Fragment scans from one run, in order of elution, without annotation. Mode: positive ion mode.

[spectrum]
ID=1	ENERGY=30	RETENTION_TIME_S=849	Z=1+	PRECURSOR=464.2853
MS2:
• 53.4084	80%
• 108.5843	100%
• 111.0559	82%
• 290.8888	83%
• 312.2592	79%

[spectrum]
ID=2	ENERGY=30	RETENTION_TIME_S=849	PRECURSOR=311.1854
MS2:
• 70.1843	90%
• 70.9119	100%
• 82.0622	94%
• 127.5762	89%
• 303.7724	97%

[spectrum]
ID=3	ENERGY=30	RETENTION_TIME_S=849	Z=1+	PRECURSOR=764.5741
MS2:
• 102.1277	100%

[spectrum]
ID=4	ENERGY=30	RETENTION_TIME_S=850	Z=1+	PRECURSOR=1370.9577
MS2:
• 439.2037	6%
• 495.2657	58%
• 496.2700	6%
• 551.3285	88%
• 552.3290	7%
• 607.3909	100%
• 608.3925	9%
• 663.4534	91%
• 664.4567	9%

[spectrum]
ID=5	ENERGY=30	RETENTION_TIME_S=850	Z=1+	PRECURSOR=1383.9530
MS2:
• 272.2585	81%
• 512.3439	84%
• 1362.4854	100%

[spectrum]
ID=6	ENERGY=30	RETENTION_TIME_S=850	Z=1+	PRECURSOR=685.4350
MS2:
• 76.1597	6%
• 685.4349	100%

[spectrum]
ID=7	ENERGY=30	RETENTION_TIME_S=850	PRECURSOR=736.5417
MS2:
• 85.0643	63%
• 91.0540	78%
• 231.1713	69%
• 292.9968	74%
• 417.3029	88%
• 495.2663	98%
• 551.3338	100%
• 577.3388	63%
• 607.3949	76%

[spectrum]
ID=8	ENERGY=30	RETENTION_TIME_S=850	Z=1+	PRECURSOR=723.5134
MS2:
• 371.3871	16%
• 415.8100	16%
• 495.2645	89%
• 496.2709	83%
• 551.3291	50%
• 552.3329	100%
• 607.3940	34%
• 608.3922	85%
• 664.4576	44%

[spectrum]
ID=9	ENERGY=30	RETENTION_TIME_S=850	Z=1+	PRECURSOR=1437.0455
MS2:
• 184.0733	100%
• 425.2057	10%
• 471.7920	10%
• 578.5248	14%
• 796.0039	10%
• 892.4553	11%

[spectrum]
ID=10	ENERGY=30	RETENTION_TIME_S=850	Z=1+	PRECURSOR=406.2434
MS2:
• 82.0614	100%
• 328.9124	87%

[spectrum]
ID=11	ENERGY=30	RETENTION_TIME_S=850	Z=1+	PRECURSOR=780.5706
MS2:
• 86.0962	3%
• 118.1224	100%
• 184.0730	5%

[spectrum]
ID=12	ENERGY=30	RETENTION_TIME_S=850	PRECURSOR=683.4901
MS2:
• 95.9352	10%
• 102.0473	12%
• 170.8395	11%
• 440.2073	16%
• 441.2065	17%
• 442.2149	11%
• 496.2682	39%
• 497.2718	93%
• 498.2770	85%
• 552.3331	22%
• 553.3340	95%
• 554.3402	90%
• 609.3952	54%
• 610.4012	100%
• 665.4672	21%
• 666.4633	52%

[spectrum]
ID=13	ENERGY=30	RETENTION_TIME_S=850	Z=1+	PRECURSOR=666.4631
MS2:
• 384.1429	5%
• 385.1469	5%
• 439.2034	5%
• 440.2064	19%
• 441.2090	27%
• 442.2122	13%
• 495.2658	8%
• 496.2693	49%
• 497.2719	100%
• 498.2752	65%
• 552.3325	13%
• 553.3350	50%
• 554.3375	48%
• 609.3967	15%
• 610.4004	27%
• 666.4666	5%

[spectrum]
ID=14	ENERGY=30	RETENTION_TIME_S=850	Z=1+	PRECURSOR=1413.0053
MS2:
• 152.9186	78%
• 154.1008	81%
• 227.2706	100%
• 1084.7302	100%

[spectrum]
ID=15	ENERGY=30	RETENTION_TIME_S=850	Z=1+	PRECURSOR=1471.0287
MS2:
• 210.2058	21%
• 270.8097	27%
• 335.2580	59%
• 603.4233	26%
• 603.5316	100%
• 604.5363	40%
• 611.5365	27%
• 625.5175	56%
• 749.5095	39%
• 808.5865	92%
• 1200.0961	23%
• 1354.8711	25%

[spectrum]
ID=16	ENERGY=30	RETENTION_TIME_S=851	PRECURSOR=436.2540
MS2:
• 91.9146	79%
• 142.0726	74%
• 149.0236	100%
• 155.0633	70%
• 319.3383	74%

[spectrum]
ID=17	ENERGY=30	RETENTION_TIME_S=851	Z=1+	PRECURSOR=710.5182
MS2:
• 90.0288	5%
• 162.1702	6%
• 342.1248	7%
• 440.2047	11%
• 441.2124	11%
• 442.2115	8%
• 495.2655	7%
• 496.2698	46%
• 497.2726	100%
• 498.2766	52%
• 552.3312	31%
• 553.3326	86%
• 554.3359	76%
• 608.3961	10%
• 609.3969	57%
• 610.3993	79%
• 665.4608	23%
• 666.4655	54%

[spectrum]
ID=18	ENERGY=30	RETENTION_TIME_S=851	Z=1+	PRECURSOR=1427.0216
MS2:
• 198.7832	100%
• 521.7005	81%

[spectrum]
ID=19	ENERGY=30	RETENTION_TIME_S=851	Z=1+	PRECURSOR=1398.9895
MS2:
• 273.6957	100%
• 391.0407	98%

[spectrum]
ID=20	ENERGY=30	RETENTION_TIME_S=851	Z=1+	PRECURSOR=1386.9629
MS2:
• 406.3913	82%
• 551.3326	100%
• 568.3878	93%
• 608.3956	100%
• 941.0670	95%

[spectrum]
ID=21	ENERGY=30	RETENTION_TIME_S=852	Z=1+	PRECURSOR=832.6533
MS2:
• 184.0742	90%
• 258.2276	53%
• 577.5170	100%

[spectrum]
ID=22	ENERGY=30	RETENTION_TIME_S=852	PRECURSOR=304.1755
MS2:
• 61.9699	89%
• 69.0788	100%
• 213.4756	96%
• 214.8179	87%

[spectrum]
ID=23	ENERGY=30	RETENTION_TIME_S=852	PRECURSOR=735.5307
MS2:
• 83.5664	29%
• 86.7572	32%
• 88.2838	36%
• 166.5753	35%
• 241.6951	34%
• 333.0261	37%
• 389.5102	35%
• 421.1978	40%
• 606.5569	100%

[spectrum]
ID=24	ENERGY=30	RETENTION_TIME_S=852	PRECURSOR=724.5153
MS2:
• 121.0992	27%
• 243.8040	26%
• 352.1358	26%
• 354.9964	28%
• 495.2670	51%
• 496.2694	100%
• 497.2778	54%
• 552.3327	68%
• 553.3395	55%
• 608.3900	51%
• 609.4004	68%
• 632.1459	29%
• 665.4587	33%

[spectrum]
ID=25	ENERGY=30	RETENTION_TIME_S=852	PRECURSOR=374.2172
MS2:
• 52.1195	90%
• 80.8681	86%
• 81.0175	85%
• 152.0542	89%
• 172.4402	100%

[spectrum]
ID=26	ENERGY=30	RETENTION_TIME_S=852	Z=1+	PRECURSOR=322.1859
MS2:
• 53.4541	91%
• 53.4675	76%
• 79.1636	72%
• 126.4654	91%
• 144.7944	79%
• 207.5752	73%
• 226.6104	84%
• 247.4168	100%

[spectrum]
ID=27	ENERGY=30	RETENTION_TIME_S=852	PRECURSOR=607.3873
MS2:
• 383.1403	10%
• 439.2027	38%
• 495.2650	100%
• 496.2687	5%
• 551.3278	27%
• 607.3904	4%

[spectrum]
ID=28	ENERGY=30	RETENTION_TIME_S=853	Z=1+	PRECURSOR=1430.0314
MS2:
• 180.0441	16%
• 187.9298	16%
• 341.3057	42%
• 627.5346	100%
• 685.4440	27%

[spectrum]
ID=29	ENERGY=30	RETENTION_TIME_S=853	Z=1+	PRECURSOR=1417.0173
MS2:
• 154.1397	13%
• 183.8179	13%
• 216.1158	12%
• 513.4323	12%
• 611.5403	77%
• 612.5391	100%
• 613.5518	55%

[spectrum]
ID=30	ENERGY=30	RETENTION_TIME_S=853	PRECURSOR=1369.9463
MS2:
• 439.2015	4%
• 495.2658	55%
• 551.3282	84%
• 552.3329	6%
• 565.5179	6%
• 566.5219	6%
• 607.3909	100%
• 608.3966	9%
• 663.4533	91%
• 664.4570	6%

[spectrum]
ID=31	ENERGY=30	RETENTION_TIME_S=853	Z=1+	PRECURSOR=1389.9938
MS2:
• 280.9537	8%
• 294.3186	8%
• 335.2579	100%
• 336.2624	29%
• 340.8503	7%
• 392.2924	23%
• 393.2957	10%

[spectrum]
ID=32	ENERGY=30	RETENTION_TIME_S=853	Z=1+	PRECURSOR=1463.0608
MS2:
• 184.0732	100%
• 185.0773	9%
• 188.6844	7%
• 935.4767	8%

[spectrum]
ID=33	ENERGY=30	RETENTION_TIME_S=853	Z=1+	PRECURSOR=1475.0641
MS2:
• 152.0428	22%
• 184.0737	100%
• 224.2764	18%
• 507.7324	22%
• 565.5176	38%
• 566.5165	26%
• 627.5336	36%
• 707.5169	17%
• 786.5950	20%
• 1050.4114	18%

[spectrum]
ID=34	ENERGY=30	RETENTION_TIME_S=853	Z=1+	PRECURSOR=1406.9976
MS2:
• 237.9883	5%
• 393.3428	5%
• 603.5343	100%
• 604.5426	6%

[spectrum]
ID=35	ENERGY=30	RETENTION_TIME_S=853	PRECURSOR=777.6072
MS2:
• 86.0962	4%
• 184.0732	100%
• 185.0765	17%
• 186.0776	7%

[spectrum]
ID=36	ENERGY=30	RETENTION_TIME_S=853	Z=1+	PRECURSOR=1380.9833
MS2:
• 210.0312	7%
• 264.1410	8%
• 577.5201	100%
• 578.5096	10%
• 751.8801	8%
• 1181.1162	10%
• 1298.4562	9%

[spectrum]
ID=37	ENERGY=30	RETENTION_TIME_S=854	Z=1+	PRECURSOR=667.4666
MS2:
• 385.1464	5%
• 386.1519	4%
• 440.2060	9%
• 441.2083	25%
• 442.2117	23%
• 443.2150	7%
• 496.2687	17%
• 497.2717	65%
• 498.2749	100%
• 499.2772	49%
• 552.3347	4%
• 553.3348	20%
• 554.3378	51%
• 555.3395	44%
• 610.3971	17%
• 611.4028	21%

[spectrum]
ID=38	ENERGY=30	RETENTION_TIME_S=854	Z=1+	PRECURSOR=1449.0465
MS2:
• 184.0730	100%
• 199.9994	6%
• 200.4630	7%

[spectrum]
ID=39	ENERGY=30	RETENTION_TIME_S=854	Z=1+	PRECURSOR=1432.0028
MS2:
• 169.9647	5%
• 203.1791	8%
• 341.3047	54%
• 342.3092	14%
• 606.6017	5%
• 627.5334	100%
• 628.5361	91%

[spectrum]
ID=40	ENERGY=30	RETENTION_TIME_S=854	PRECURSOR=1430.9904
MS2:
• 203.1800	5%
• 341.3052	33%
• 627.5342	100%
• 628.5401	8%

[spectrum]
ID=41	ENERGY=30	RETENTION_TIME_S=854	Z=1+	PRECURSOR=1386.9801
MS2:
• 146.8747	48%
• 329.1130	56%
• 532.4608	62%
• 551.3212	100%
• 607.3879	65%
• 608.4025	67%
• 664.4586	59%

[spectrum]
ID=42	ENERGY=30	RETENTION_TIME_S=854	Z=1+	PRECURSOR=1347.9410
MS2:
• 685.4351	100%
• 686.4381	12%

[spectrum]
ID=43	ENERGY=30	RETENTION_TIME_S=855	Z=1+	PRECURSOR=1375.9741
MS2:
• 176.6413	66%
• 386.2825	52%
• 608.4003	100%
• 666.4609	86%

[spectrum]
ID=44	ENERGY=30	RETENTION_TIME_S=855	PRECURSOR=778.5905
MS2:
• 86.0962	4%
• 116.1431	14%
• 184.0731	100%
• 185.0766	27%
• 186.0778	13%

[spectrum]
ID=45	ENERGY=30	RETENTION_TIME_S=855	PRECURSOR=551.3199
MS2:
• 327.0774	6%
• 383.1404	26%
• 439.2028	65%
• 440.2056	4%
• 495.2653	100%
• 496.2686	7%

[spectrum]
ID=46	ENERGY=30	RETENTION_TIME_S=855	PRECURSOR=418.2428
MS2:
• 51.6940	77%
• 51.7551	72%
• 56.4549	77%
• 88.4289	83%
• 89.9219	70%
• 407.3962	100%

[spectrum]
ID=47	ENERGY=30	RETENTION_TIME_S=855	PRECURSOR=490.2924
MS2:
• 53.8624	44%
• 72.0443	100%
• 86.6845	35%
• 120.6862	34%
• 236.4557	30%
• 312.5648	36%

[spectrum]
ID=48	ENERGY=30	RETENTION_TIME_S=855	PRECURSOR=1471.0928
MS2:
• 184.0738	35%
• 577.5218	100%
• 578.5245	54%
• 611.5377	99%
• 612.5440	60%
• 1166.0719	28%

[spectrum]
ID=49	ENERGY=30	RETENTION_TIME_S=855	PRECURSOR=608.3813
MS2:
• 383.1401	8%
• 384.1436	8%
• 439.2027	23%
• 440.2060	35%
• 495.2651	39%
• 496.2686	100%
• 551.3277	6%
• 552.3311	31%

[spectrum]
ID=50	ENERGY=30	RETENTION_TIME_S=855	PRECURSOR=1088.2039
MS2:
• 140.0681	79%
• 357.6586	76%
• 358.7488	70%
• 552.2552	100%
• 555.7142	71%

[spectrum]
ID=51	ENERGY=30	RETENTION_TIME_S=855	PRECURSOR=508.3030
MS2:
• 95.0856	41%
• 185.8389	39%
• 339.2887	100%
• 418.9384	41%

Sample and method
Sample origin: Caenorhabditis elegans
Instrument: Thermo Orbitrap ID-X Tribrid
Medium: NGM plates with OP50, 51 mM NaCl
Material: whole worms (day 1 adults)
Method: positive mode lipidomics, C18
Genotype: wild type
Time: day 1 adult
Run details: sample source: C.Elegans tissue
Project: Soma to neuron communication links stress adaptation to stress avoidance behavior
